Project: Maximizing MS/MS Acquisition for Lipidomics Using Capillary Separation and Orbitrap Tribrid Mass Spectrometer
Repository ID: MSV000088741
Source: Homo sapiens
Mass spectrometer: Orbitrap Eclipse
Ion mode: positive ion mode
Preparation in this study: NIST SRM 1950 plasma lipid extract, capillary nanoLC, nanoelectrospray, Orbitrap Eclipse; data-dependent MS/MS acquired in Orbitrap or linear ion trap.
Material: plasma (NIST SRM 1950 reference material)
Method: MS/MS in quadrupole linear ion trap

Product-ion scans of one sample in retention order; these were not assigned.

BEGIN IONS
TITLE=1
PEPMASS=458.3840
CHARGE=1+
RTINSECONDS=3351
60.0590 12
68.9350 12
70.9141 25
74.0350 42
88.0570 70
89.0040 13
109.0951 18
127.1600 100
131.0461 19
152.9050 33
164.9350 14
169.1360 18
180.9020 31
182.0931 12
184.8800 24
191.0570 13
194.0931 17
199.2510 27
203.0651 67
216.1390 13
221.8841 13
277.2220 12
291.0630 28
294.0360 17
303.1001 15
308.1080 73
343.8680 20
344.2341 12
358.9160 43
360.8230 15
383.1020 30
385.0480 22
401.9761 31
402.9830 16
412.0890 24
439.9541 15
END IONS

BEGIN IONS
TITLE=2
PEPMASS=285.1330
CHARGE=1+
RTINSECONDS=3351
54.9340 31
56.9610 69
62.9230 15
66.9820 20
69.0770 24
71.0350 32
81.0261 19
83.1190 24
85.0930 15
88.0440 34
89.1180 23
95.1031 24
99.0120 65
103.0930 10
104.9250 9
109.1311 22
111.0001 12
123.1450 23
125.1210 10
142.0701 65
143.0811 59
143.9780 70
144.9401 11
154.8581 10
160.9211 13
163.0930 14
169.0091 9
199.1631 11
201.2000 13
211.1791 10
225.0760 16
243.0890 25
257.1090 14
267.0140 13
269.0060 100
270.9830 21
END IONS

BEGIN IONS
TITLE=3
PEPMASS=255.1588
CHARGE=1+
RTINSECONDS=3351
54.9410 44
57.0620 100
68.9721 65
71.0040 32
83.0310 49
85.1200 30
93.1010 11
95.0640 51
97.0701 61
98.9560 25
101.0440 9
107.0030 10
111.0660 25
114.1410 17
121.0280 21
123.0760 25
125.1221 13
132.9531 17
135.0491 27
137.0200 8
139.0000 21
141.9920 12
153.0230 9
159.0891 11
161.0721 9
171.0590 20
172.9151 14
180.9670 9
185.1300 13
195.1041 20
199.1810 44
209.0490 15
213.0850 13
219.1541 17
227.1130 21
237.2170 19
END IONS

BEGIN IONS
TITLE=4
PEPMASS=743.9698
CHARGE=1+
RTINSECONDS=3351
184.0590 6
242.8761 4
356.7681 11
358.8931 4
384.6890 24
399.7860 16
400.8310 11
412.6810 45
413.1360 10
426.7040 4
427.8150 15
428.6841 4
441.8710 17
443.4241 4
454.8300 28
469.0930 4
469.6940 29
470.1140 14
483.8510 8
496.8540 60
500.6790 4
510.9580 12
511.9271 80
515.7230 4
525.9020 18
538.8781 100
539.3781 16
562.0391 6
578.6870 12
579.0751 6
619.8600 6
620.8311 85
621.3920 4
701.7000 6
702.1600 4
743.9800 52
END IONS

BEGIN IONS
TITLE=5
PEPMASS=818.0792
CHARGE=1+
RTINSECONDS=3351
96.9330 18
183.9180 37
185.1730 20
240.1811 16
294.2650 11
355.3020 15
356.7070 13
384.9530 69
399.3260 12
399.9611 21
426.0031 15
426.6920 28
442.8290 22
443.8020 14
468.9651 71
484.8480 16
495.0380 12
495.7540 33
498.9550 18
500.0530 18
509.8900 16
510.7290 62
511.1750 33
523.7651 34
525.9240 26
527.0920 60
551.9510 33
552.8940 100
553.4640 20
555.0190 14
584.9791 39
585.2831 15
620.8481 13
665.8590 12
741.2361 19
758.1490 40
END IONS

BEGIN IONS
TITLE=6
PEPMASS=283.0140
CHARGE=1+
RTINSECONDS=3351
54.9781 11
88.0291 38
142.0531 100
END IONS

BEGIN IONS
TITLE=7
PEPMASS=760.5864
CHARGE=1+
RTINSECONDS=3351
85.9960 3
184.0780 100
185.0610 24
186.0281 11
END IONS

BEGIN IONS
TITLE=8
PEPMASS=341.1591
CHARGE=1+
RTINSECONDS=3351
54.9120 16
56.9800 16
58.0220 3
67.0251 2
69.0120 8
70.9820 15
73.0191 85
75.0390 3
81.0390 10
83.0341 7
89.1261 2
91.0751 85
92.9741 3
95.0861 14
96.9820 3
99.0200 100
109.1120 6
111.1260 7
120.9970 2
123.0790 4
124.1091 2
133.0350 3
135.0520 2
149.1881 2
194.1910 3
211.1821 3
225.2630 2
250.2890 3
269.1971 2
280.8881 3
285.2820 4
323.1730 2
324.9730 29
END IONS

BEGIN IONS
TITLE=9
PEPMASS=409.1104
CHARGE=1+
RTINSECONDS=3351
56.9510 25
58.9070 7
70.9900 9
82.9500 8
85.0730 6
97.0220 9
111.1431 7
151.1031 7
163.0941 9
172.9640 6
211.1820 12
229.0210 71
237.2391 7
245.1001 11
263.2411 6
271.1480 100
281.7650 8
287.3340 9
289.2500 7
292.8350 8
299.2420 8
321.0520 6
334.6711 9
348.6790 8
349.2080 20
352.7700 63
353.4190 6
354.8120 19
355.2500 12
356.7350 7
357.0780 7
359.1510 8
380.7101 8
382.7030 16
386.0280 9
391.2470 26
END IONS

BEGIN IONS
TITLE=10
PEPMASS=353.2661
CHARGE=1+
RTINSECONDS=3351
54.9570 16
56.9170 76
58.9810 26
67.0341 10
69.0831 43
71.0460 75
82.9960 54
85.0750 17
94.9540 14
98.9911 100
100.1370 21
101.0930 25
107.0111 11
111.0060 29
138.9961 21
141.0640 11
146.9241 22
149.0310 19
153.1430 19
157.0310 14
161.0591 23
163.1411 26
165.0540 17
190.9330 13
196.9281 15
201.8310 11
251.1040 19
265.1081 14
267.1340 13
271.1610 20
279.1850 10
293.0150 24
311.0210 27
317.2971 20
325.1811 12
335.3711 31
END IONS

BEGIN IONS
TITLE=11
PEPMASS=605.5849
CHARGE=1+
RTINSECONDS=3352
67.0980 14
68.9560 12
81.0660 23
85.0600 11
95.1310 35
97.1130 38
107.0810 12
109.0150 19
111.1500 23
121.1120 14
125.0500 9
149.0370 9
163.0801 9
254.3090 9
264.1991 11
265.2361 48
299.2890 94
299.8401 10
341.3130 14
346.0000 18
346.3880 100
358.6760 9
386.7600 9
401.4550 8
415.7090 11
429.7661 17
430.9151 9
457.7861 21
499.4261 10
499.9000 13
514.7211 8
521.7430 24
541.9030 9
563.8810 18
569.6351 7
570.5980 90
END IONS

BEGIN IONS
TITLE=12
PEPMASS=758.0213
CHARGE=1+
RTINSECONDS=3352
149.0411 7
167.0100 9
184.0690 100
225.1980 9
239.0990 6
281.1111 8
298.2840 5
299.0200 45
354.9861 14
356.7160 29
358.9561 21
371.8381 4
384.3380 7
384.8661 30
400.6910 13
414.9910 20
424.8490 6
426.7671 25
429.0610 13
441.8250 7
442.6600 7
468.8510 33
479.9190 8
483.7040 6
484.1041 6
484.7430 11
495.7630 11
510.8040 34
521.7350 4
523.8671 5
525.9011 38
526.9100 9
537.8130 6
552.9720 50
557.8800 5
585.0750 10
END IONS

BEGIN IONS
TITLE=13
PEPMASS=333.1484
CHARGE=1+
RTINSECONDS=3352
68.9201 10
70.9740 30
80.9141 26
82.9650 9
91.0781 9
95.0250 33
97.0100 42
99.0080 31
108.9241 21
119.0130 39
121.0500 31
122.8870 11
133.0361 30
148.9530 31
149.9820 19
150.8440 11
161.0100 11
163.0241 22
177.0641 11
191.0140 13
197.0611 100
204.9711 10
232.2170 11
245.2031 9
255.2001 15
258.9391 10
272.8671 11
273.2681 12
275.3230 14
276.9920 9
288.1651 13
291.2020 28
300.1090 10
305.0231 19
315.1251 32
318.0650 12
END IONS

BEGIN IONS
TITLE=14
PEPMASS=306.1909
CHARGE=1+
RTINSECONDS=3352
55.0180 6
56.9201 6
69.0481 5
73.0010 6
81.1060 3
88.0451 16
93.0620 2
94.0600 3
95.0430 4
99.0011 100
110.1020 3
110.8990 4
112.0841 4
113.0331 6
121.9640 3
125.0840 4
142.9370 7
156.8040 3
163.9660 5
165.0080 3
181.9800 2
194.2470 4
211.1240 5
213.1400 3
215.1810 8
218.8031 3
219.9031 8
221.7810 6
225.0301 3
229.0930 5
236.1181 5
257.9471 3
260.3120 11
264.0180 5
288.2280 7
288.9411 2
END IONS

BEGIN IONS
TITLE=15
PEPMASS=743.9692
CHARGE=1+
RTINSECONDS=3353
184.1250 10
286.1511 17
385.8050 7
386.6790 6
401.8741 5
402.8281 9
414.4370 11
414.8640 40
416.7231 5
428.7030 8
429.7890 30
431.1270 5
453.9971 4
456.7570 41
470.6750 10
471.7860 35
485.9410 14
486.9160 5
497.7570 6
498.1220 6
498.7831 63
512.6931 9
513.0601 11
513.8480 74
527.8030 16
538.6480 8
539.1680 5
539.8011 10
540.9340 100
541.4670 5
563.7620 7
566.9530 9
580.7880 22
621.8510 8
622.9310 82
703.9040 5
END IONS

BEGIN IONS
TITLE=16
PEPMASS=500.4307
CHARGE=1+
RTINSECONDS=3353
55.9560 26
58.9540 35
85.0640 8
102.0330 53
106.1040 10
117.0350 31
164.9511 10
172.9311 17
175.0891 14
185.1721 23
193.1460 10
203.1330 100
212.2290 8
213.0050 8
233.1730 10
311.3021 8
321.3920 9
356.7910 16
369.1370 15
370.9680 11
372.3191 19
374.8600 10
384.7450 23
385.3351 12
427.4111 8
439.9750 13
443.3220 14
444.3290 24
444.7830 13
452.1860 10
458.1611 9
458.9550 12
472.7231 14
480.3541 9
482.1691 14
490.9561 14
END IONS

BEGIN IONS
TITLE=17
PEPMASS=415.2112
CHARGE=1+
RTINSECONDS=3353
56.9500 3
71.0281 9
72.9110 10
74.0141 12
85.1000 4
91.0840 17
92.0070 3
97.1340 3
99.0130 7
101.0630 4
102.1180 7
111.0671 3
119.0561 100
120.0981 73
123.0990 3
125.0670 2
133.9630 5
135.0100 3
142.1470 3
201.9140 3
253.8680 2
289.7650 3
291.7940 2
306.9370 3
320.1971 3
332.0961 2
344.8020 3
345.1700 5
345.9620 36
380.2640 2
END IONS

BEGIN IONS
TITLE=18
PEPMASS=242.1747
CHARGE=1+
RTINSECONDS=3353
54.9160 19
56.9600 84
74.1031 47
81.0330 26
83.9551 16
85.0930 35
86.0171 47
91.0091 25
101.0270 13
109.1030 15
111.0710 35
121.9590 17
123.1220 14
125.0280 26
128.1521 30
140.0910 34
141.0231 19
142.1551 62
153.9450 14
155.0351 22
156.9841 49
157.8650 25
159.8841 15
161.8530 15
164.8750 32
167.9840 20
170.0270 38
182.0630 14
185.8000 29
186.1310 40
187.9500 83
199.9741 100
210.0470 15
217.8330 22
223.8900 43
224.8930 18
END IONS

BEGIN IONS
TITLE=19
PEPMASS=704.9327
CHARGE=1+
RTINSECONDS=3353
99.9280 2
109.0220 2
119.1150 3
124.9800 11
184.0780 100
185.0280 10
219.1601 4
302.1310 3
308.2171 4
356.9380 6
371.7281 3
400.6871 3
410.3450 3
427.7751 7
439.8720 3
441.7970 5
449.1990 3
454.4720 10
469.9240 2
471.1641 3
484.7870 5
497.4300 6
510.8060 2
511.9341 14
515.7571 3
526.3650 5
536.7890 2
538.9210 10
543.1021 3
578.9531 5
580.9480 3
601.2700 3
620.9300 7
642.7910 3
651.6490 3
667.1140 3
END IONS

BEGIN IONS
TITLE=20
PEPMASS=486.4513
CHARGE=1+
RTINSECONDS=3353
58.9360 6
60.0330 100
73.8941 3
87.0300 11
88.0180 21
92.9940 3
112.8560 6
143.0600 3
184.1280 3
194.0260 8
202.1040 7
211.1620 3
224.9290 4
285.2460 3
300.0821 7
354.9930 7
357.0211 5
359.0320 25
371.8241 3
374.7891 10
375.2950 7
400.8430 5
402.3690 8
402.7370 8
403.3230 4
404.2241 4
405.6670 3
406.8720 5
416.7960 4
421.2350 5
426.9110 3
427.6500 5
431.0680 5
435.1150 3
464.3190 3
486.4530 30
END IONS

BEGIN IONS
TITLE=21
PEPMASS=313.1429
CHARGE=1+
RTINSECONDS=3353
54.9951 65
55.9230 12
56.9680 44
66.9280 7
69.0740 21
70.9631 41
73.0470 6
79.0001 6
81.0980 51
85.0330 6
91.0880 53
92.0430 30
93.0750 19
95.1150 12
99.0791 9
100.1180 5
100.8951 7
105.0291 6
106.9971 6
109.0470 6
111.0660 18
131.0441 6
149.0430 51
149.9601 13
150.9390 21
153.0420 7
157.0850 7
159.0550 6
187.0180 10
203.1171 90
224.9860 27
226.1000 100
227.0510 25
229.0121 5
255.1961 4
297.1660 8
END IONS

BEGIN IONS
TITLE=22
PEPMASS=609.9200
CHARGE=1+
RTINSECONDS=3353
73.0771 9
91.0351 5
149.0000 6
166.9540 7
221.1040 12
238.7801 3
239.1420 20
268.9280 3
281.0571 3
285.0420 12
298.7581 2
299.1151 18
303.0211 2
355.1010 100
355.7461 3
371.0930 2
372.9510 3
397.7160 2
415.0230 8
419.1940 4
425.7650 2
440.7160 2
442.7870 2
467.8720 5
481.8140 3
488.7830 3
509.9341 5
525.6641 5
567.9260 6
END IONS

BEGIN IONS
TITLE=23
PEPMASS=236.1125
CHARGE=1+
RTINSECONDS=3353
54.9250 3
55.9671 5
56.9331 60
57.9280 15
58.9710 9
71.1020 5
73.9021 3
77.0770 10
87.0310 4
91.0080 3
95.0220 48
102.0290 11
104.0300 12
104.9160 12
117.1100 2
122.9891 4
125.0560 3
133.1641 5
135.1711 3
136.9120 3
140.9801 52
157.9760 3
159.0670 10
163.1751 3
175.0791 3
179.0470 9
180.1001 41
192.1010 2
194.0830 6
199.9120 3
208.0180 5
218.2740 7
219.0771 100
END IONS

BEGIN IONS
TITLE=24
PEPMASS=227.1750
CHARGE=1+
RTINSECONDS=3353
54.9501 100
57.0051 4
69.0811 4
73.0090 22
83.0930 53
121.0781 3
208.9201 3
END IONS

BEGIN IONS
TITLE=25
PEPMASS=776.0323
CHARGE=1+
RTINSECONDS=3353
356.8110 22
373.0860 4
383.8660 5
384.7220 39
399.7570 18
400.6670 9
401.1190 8
425.7501 8
426.8070 59
441.7840 35
442.9840 8
467.7021 5
468.9050 61
472.7310 5
479.9141 5
483.9230 23
484.8050 10
495.8850 6
510.3210 7
510.9060 100
514.8280 60
515.6650 9
521.9330 6
525.8900 8
526.8420 12
537.7940 6
542.0591 5
542.8671 52
551.8821 5
552.9611 24
563.9120 11
564.8800 16
578.9581 47
592.0900 26
606.0120 41
715.9730 55
END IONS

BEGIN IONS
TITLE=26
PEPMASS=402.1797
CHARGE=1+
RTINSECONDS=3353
55.0291 3
57.0430 5
73.0250 16
74.0420 6
90.9790 15
92.0231 7
98.9940 64
100.1010 17
128.9820 10
148.9611 27
149.9791 15
157.0650 4
167.0870 22
168.0480 9
171.1120 18
185.0340 9
221.1120 35
221.7811 5
222.1750 57
224.9890 100
226.0341 94
226.9200 22
228.0640 14
239.0530 57
240.0720 57
281.9581 11
295.0930 32
296.2380 84
299.0620 16
300.0930 30
313.1581 8
314.1220 23
343.1931 3
361.1261 5
374.8420 4
385.2990 7
END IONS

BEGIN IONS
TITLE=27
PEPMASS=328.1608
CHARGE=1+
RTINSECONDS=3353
55.0380 2
56.9170 9
73.0010 9
82.9790 5
91.0850 10
95.0281 4
96.1030 2
98.9920 15
101.9760 4
105.0931 2
111.1150 5
149.1661 3
153.0470 6
154.1400 4
163.8181 2
171.8940 2
174.9570 3
221.0970 100
224.2801 2
225.0550 41
227.0890 4
229.2030 3
233.0250 2
233.9581 11
238.1591 3
239.0571 99
241.8961 2
243.9390 3
247.2820 2
256.7881 2
265.1400 3
267.9360 3
END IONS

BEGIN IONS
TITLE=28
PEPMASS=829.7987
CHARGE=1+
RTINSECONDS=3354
81.0580 3
83.1020 5
84.9011 2
86.0340 4
95.1270 5
97.0840 2
99.8941 2
123.0911 3
135.1120 2
147.1050 3
152.8211 2
165.8291 2
184.0080 19
185.0510 2
225.0741 3
254.2820 7
272.3430 6
410.8111 2
423.2340 3
484.0200 2
487.9240 2
523.2480 6
523.5710 27
524.2580 2
569.6700 2
570.5961 100
571.3600 3
619.9180 2
621.8550 2
624.5240 5
646.5251 12
677.9400 3
727.8420 2
752.2900 2
770.6370 6
811.7480 2
END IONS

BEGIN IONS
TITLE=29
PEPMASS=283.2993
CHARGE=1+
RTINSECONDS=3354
54.9501 11
56.9900 2
88.0520 38
142.0531 100
END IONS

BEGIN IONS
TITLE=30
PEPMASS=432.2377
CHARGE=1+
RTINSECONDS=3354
57.0071 3
66.9391 2
73.0230 4
74.0670 10
85.0090 4
88.0960 2
89.0520 3
90.9830 4
98.9091 9
102.1280 9
111.0941 3
119.0421 100
127.1130 2
129.0520 5
133.1751 5
135.1711 36
147.1530 6
150.0311 3
167.8510 3
209.1140 3
211.0720 2
255.8510 2
281.1710 8
331.1301 3
344.0131 3
345.8700 8
346.2380 6
347.9490 2
349.2401 2
351.1550 3
361.0650 4
362.0150 13
373.3290 3
397.2211 4
414.2090 4
415.0520 3
END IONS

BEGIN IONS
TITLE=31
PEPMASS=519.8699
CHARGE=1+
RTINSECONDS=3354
124.9310 11
148.9061 23
166.9970 19
172.0941 10
222.0080 13
226.7631 7
239.0230 26
240.0650 9
281.8370 31
284.1511 13
297.2090 9
299.0621 29
299.9520 25
345.0651 7
345.7440 8
359.9580 12
393.7331 12
413.9900 11
415.7271 13
416.1280 13
429.1611 11
440.0290 24
460.0861 15
467.9481 7
475.8560 8
477.4970 80
477.9970 100
482.9130 8
487.4301 9
487.9820 7
491.3960 8
493.7021 10
495.0580 10
495.6630 50
496.0681 40
503.3490 7
END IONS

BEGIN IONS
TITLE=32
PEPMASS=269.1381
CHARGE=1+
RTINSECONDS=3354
57.0510 50
57.9720 5
68.9551 9
82.1010 6
83.0380 6
84.1021 5
85.0350 9
88.0430 18
94.9450 8
97.0640 8
99.0041 100
100.0241 47
109.0191 12
109.8980 5
111.9050 4
123.9850 6
125.0021 8
142.9730 9
154.0650 15
155.1570 7
155.9500 10
158.0161 43
167.1460 6
169.0890 15
172.9930 6
179.1890 6
184.8191 11
197.0321 11
210.1590 10
214.0491 13
224.2080 5
227.8360 18
230.0700 5
242.0251 13
252.0520 9
253.1870 4
END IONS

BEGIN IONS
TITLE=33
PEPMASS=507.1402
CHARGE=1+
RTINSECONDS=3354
81.0021 7
94.9461 8
103.9110 9
123.0080 100
124.0810 18
191.2101 4
209.2660 5
239.0231 7
256.0150 9
278.9191 8
307.0521 6
315.2671 6
353.9231 39
357.0010 5
367.9531 18
380.4341 16
381.2440 7
381.6920 57
382.0601 52
395.4431 7
395.7520 15
399.2660 8
412.1031 28
417.2570 4
421.8900 5
422.9450 6
424.0170 18
429.2821 5
445.9400 5
464.8670 5
465.8321 37
466.3800 7
473.0630 8
479.7870 8
480.3070 10
490.2600 8
END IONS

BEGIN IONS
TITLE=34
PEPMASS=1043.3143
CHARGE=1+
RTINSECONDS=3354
299.9920 6
355.7731 12
356.3351 17
356.7980 22
357.1210 10
375.3690 7
384.1431 8
384.6750 31
385.0860 20
399.6720 12
400.3111 11
400.8000 20
426.8370 51
440.7690 15
441.8271 40
442.9760 12
467.7771 13
468.8321 70
469.2650 19
474.2810 8
483.0051 8
483.9430 32
485.0861 7
510.8581 40
524.8780 14
525.7531 59
551.9480 12
552.9771 100
557.7970 12
560.8651 16
565.9820 15
584.8170 40
597.8121 10
699.0220 22
793.1360 11
983.2980 9
END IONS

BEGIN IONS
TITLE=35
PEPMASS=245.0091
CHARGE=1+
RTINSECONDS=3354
55.0010 68
55.9490 38
56.9880 43
68.9820 27
72.9970 37
80.9340 31
83.0920 80
84.0361 39
85.0520 20
91.0470 21
95.1090 17
99.0831 100
105.1301 16
109.0310 35
111.1190 22
115.1490 25
116.9230 17
118.9410 97
132.9181 22
139.0000 38
141.0150 15
144.8260 26
147.0531 15
159.0690 17
160.8190 29
161.1421 77
162.9041 54
174.9971 54
179.1841 16
183.1130 43
185.0260 31
186.2320 17
189.1770 20
199.1530 56
217.0800 47
227.1230 36
END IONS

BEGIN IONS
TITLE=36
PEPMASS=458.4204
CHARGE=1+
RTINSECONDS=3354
68.9280 16
73.8950 28
87.9271 65
89.0970 18
102.1010 23
135.0600 15
163.1680 39
173.0141 15
180.9951 63
185.0520 15
185.8151 14
191.8930 15
198.9330 57
202.9910 90
204.0500 14
211.1970 29
213.2311 21
247.2770 17
250.8671 27
290.9861 16
301.2730 14
308.2261 100
338.7470 14
353.3110 14
356.3240 22
356.8620 15
358.3711 41
358.7500 31
359.0550 15
377.9310 16
385.0031 26
386.8600 27
398.4570 18
401.1341 14
402.0391 15
416.0940 16
END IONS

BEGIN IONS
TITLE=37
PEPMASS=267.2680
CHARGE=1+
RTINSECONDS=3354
54.9511 9
57.0061 100
67.0241 7
69.0940 21
73.0020 6
81.0190 11
83.0220 14
85.0131 10
95.1090 19
98.9240 15
100.9771 10
105.0800 9
107.1360 9
109.0710 22
111.0781 9
118.9670 10
121.1420 16
123.1060 14
133.1290 10
135.0280 6
137.0950 8
147.1070 12
149.1751 16
151.0461 16
153.0780 11
163.1340 7
165.0620 22
169.0171 10
175.0230 5
179.1840 10
189.1920 5
193.0470 7
211.1941 6
225.0470 7
239.0660 5
249.0791 12
END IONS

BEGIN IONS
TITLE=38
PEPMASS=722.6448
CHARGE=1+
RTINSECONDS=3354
74.0770 100
100.0251 5
151.0530 5
184.0710 6
186.9100 7
274.3280 5
284.2310 5
295.8690 5
297.0700 5
305.8510 6
333.3930 9
359.0000 6
359.3880 7
431.5200 5
441.4441 8
446.4901 8
456.8241 7
474.7780 4
480.9210 5
495.4480 5
523.6880 5
528.5530 10
539.3560 14
539.8500 10
576.6120 16
597.3310 6
598.5601 16
599.7360 6
602.4760 5
602.8480 8
620.5180 6
632.6630 5
703.9451 7
704.7870 10
705.4700 13
705.8100 7
END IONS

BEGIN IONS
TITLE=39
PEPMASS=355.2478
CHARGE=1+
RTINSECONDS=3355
57.0330 29
58.9631 2
69.0041 3
70.9910 3
73.0110 69
74.9980 2
81.0570 5
83.1190 3
91.0130 56
95.1230 6
97.0880 5
109.0570 4
110.9800 3
121.1610 4
123.0021 6
136.9970 3
147.0050 4
148.9410 8
151.1360 3
161.0700 2
163.0881 2
165.0820 12
193.1531 4
197.2230 3
203.0401 4
207.1140 4
210.9760 4
221.0461 7
231.2031 5
249.1510 22
267.1820 20
268.9930 13
277.1541 11
285.0251 100
295.2241 4
313.1731 2
END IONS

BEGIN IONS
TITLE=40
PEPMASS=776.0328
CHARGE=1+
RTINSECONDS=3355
358.9861 16
385.7631 13
386.7210 36
398.8640 8
400.7890 13
402.7331 14
427.7320 9
428.0590 12
428.7950 64
442.6731 12
443.7470 26
470.0540 11
470.9530 36
485.8220 40
486.7990 8
511.9120 19
512.9160 100
516.2200 11
516.7300 23
517.1180 13
517.9041 13
525.8400 9
527.0210 8
528.9700 17
539.7491 10
543.9031 11
544.8591 74
553.8480 8
554.9350 10
566.6750 15
580.9600 42
581.4921 10
587.0490 9
593.9850 18
608.0801 47
718.0660 63
END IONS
